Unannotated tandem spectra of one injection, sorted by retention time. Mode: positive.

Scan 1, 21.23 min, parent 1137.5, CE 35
(1055.7 7);(1056.6 19);
(1073.7 10);(1101.4 3);
(1118.8 7);(1119.8 74);
(1120.6 100)

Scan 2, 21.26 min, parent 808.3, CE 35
(299.1 60);(319.3 32);
(327.1 41);(464.2 30);
(482.4 81);(605.4 38);
(674.4 29);(743.4 47);
(789.4 45);(790.4 100)

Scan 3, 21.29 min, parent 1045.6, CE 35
(521.3 9);(758.5 18);
(997.6 9);(1001.6 32);
(1009.6 11);(1010.6 9);
(1015.6 38);(1027.0 9);
(1027.7 100);(1028.8 37)

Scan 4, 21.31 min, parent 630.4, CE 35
(341.3 4);(386.2 8);
(595.3 5);(612.7 14);
(613.4 100)

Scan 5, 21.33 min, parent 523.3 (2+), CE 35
(238.1 6);(379.8 19);
(405.6 8);(414.3 100);
(423.3 33);(505.4 31);
(514.5 12);(590.4 14);
(758.4 26);(845.5 14)

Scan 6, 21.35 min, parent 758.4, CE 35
(480.3 14);(497.2 9);
(567.5 9);(698.5 20);
(713.9 16);(714.6 30);
(722.5 11);(723.5 14);
(740.4 100);(741.4 92)

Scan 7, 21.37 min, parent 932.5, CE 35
(698.4 8);(741.5 16);
(758.5 15);(884.6 14);
(888.5 30);(896.5 11);
(897.5 10);(902.6 42);
(914.5 100);(915.5 43)

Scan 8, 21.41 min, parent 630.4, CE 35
(341.2 4);(386.3 7);
(595.4 5);(612.6 13);
(613.4 100)

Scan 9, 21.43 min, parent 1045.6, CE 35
(741.5 9);(758.5 17);
(845.5 9);(997.6 7);
(1001.6 32);(1009.6 11);
(1010.6 8);(1015.6 32);
(1027.6 100);(1028.6 41)

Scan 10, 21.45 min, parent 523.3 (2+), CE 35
(238.1 6);(379.7 16);
(405.6 8);(414.3 100);
(423.3 32);(505.4 36);
(514.3 12);(590.5 11);
(758.5 23);(845.5 13)

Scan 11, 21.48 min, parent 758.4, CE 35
(480.2 16);(696.5 12);
(698.5 19);(713.7 20);
(714.5 38);(722.4 13);
(723.5 15);(739.8 18);
(740.6 100);(741.5 100)

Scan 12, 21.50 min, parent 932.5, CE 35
(741.4 18);(758.6 16);
(870.5 8);(884.5 16);
(888.4 32);(896.5 10);
(897.5 12);(902.7 46);
(914.5 100);(915.5 47)

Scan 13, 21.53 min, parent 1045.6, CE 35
(521.2 9);(741.5 12);
(758.5 19);(845.5 8);
(997.6 9);(1001.5 31);
(1009.7 9);(1015.6 33);
(1027.6 100);(1028.6 34)

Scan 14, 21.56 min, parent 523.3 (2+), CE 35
(379.8 16);(405.6 9);
(414.3 100);(423.3 33);
(504.7 8);(505.3 29);
(514.2 15);(590.4 10);
(758.5 24);(845.5 12)

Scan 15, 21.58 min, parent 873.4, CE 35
(418.2 26);(612.5 18);
(712.5 8);(723.4 7);
(740.5 20);(758.5 14);
(839.5 5);(854.8 7);
(855.7 25);(856.5 100)

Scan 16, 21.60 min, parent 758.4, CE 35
(480.3 14);(566.5 12);
(698.6 22);(713.7 24);
(714.6 41);(722.4 15);
(723.5 15);(739.7 22);
(740.5 100);(741.5 100)

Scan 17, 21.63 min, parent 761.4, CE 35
(360.1 23);(431.4 9);
(459.3 15);(548.4 11);
(587.4 14);(701.5 8);
(725.4 8);(742.4 46);
(743.4 100);(744.4 80)

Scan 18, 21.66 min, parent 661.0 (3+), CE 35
(589.1 100);(633.9 61);
(643.5 28);(649.4 56);
(681.2 25);(711.2 23);
(787.3 39);(813.2 50);
(846.3 20);(877.4 26)

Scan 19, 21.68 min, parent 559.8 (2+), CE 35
(519.5 14);(527.8 100);
(528.4 64);(542.2 16);
(550.2 14);(551.2 45);
(711.5 17);(775.5 54);
(990.6 34);(991.6 24)

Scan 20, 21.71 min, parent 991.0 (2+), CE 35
(603.4 17);(813.0 14);
(926.5 64);(927.5 26);
(950.4 100);(959.1 16);
(973.1 50);(973.7 86);
(1176.6 23);(1361.6 14)

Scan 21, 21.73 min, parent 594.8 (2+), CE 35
(538.5 100);(576.4 73);
(577.4 50);(585.0 44);
(586.1 61);(670.4 37);
(799.5 30);(828.4 29);
(928.4 79);(929.6 29)

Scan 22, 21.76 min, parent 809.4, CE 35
(299.2 35);(319.1 21);
(327.0 30);(482.3 53);
(605.2 28);(625.4 34);
(645.3 27);(773.5 19);
(790.4 72);(791.4 100)

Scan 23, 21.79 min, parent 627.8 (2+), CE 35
(376.3 68);(463.3 97);
(562.3 97);(609.4 30);
(610.0 100);(618.8 47);
(661.5 60);(675.5 34);
(792.5 43);(879.5 39)

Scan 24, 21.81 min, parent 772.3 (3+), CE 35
(674.0 5);(679.9 100);
(756.1 31);(791.6 7);
(834.9 11);(835.6 7);
(870.4 9);(871.1 6);
(906.3 8);(1019.0 6)

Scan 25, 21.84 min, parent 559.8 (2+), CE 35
(519.2 13);(528.0 100);
(542.3 9);(551.1 29);
(711.5 8);(775.4 28);
(776.5 9);(926.5 9);
(990.6 18);(991.6 14)

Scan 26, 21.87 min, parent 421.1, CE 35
(210.0 100);(307.1 6);
(402.4 9);(403.3 16);
(404.1 29);(411.6 5)

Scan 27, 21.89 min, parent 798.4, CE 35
(331.3 42);(349.2 47);
(496.3 36);(616.3 26);
(624.3 49);(634.5 46);
(683.7 23);(762.3 25);
(779.9 53);(780.5 100)

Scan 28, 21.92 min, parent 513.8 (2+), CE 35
(453.3 8);(470.3 97);
(471.4 16);(496.3 14);
(505.0 16);(505.7 42);
(557.4 100);(558.4 20);
(755.5 19);(870.6 12)

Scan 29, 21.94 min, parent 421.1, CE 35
(210.0 100);(307.1 5);
(402.5 7);(403.2 19);
(404.0 32);(411.5 5)

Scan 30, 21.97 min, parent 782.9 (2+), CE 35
(457.3 36);(458.3 28);
(565.4 15);(761.5 73);
(765.3 53);(774.1 32);
(890.6 19);(961.6 19);
(1090.7 100);(1308.7 25)

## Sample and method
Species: Homo sapiens
MS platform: Thermo LTQ XL
Treatment: exercise on treadmill
Fraction: gel slice E
Material: sweat
Method: gel loaded with 2ug_Protein
This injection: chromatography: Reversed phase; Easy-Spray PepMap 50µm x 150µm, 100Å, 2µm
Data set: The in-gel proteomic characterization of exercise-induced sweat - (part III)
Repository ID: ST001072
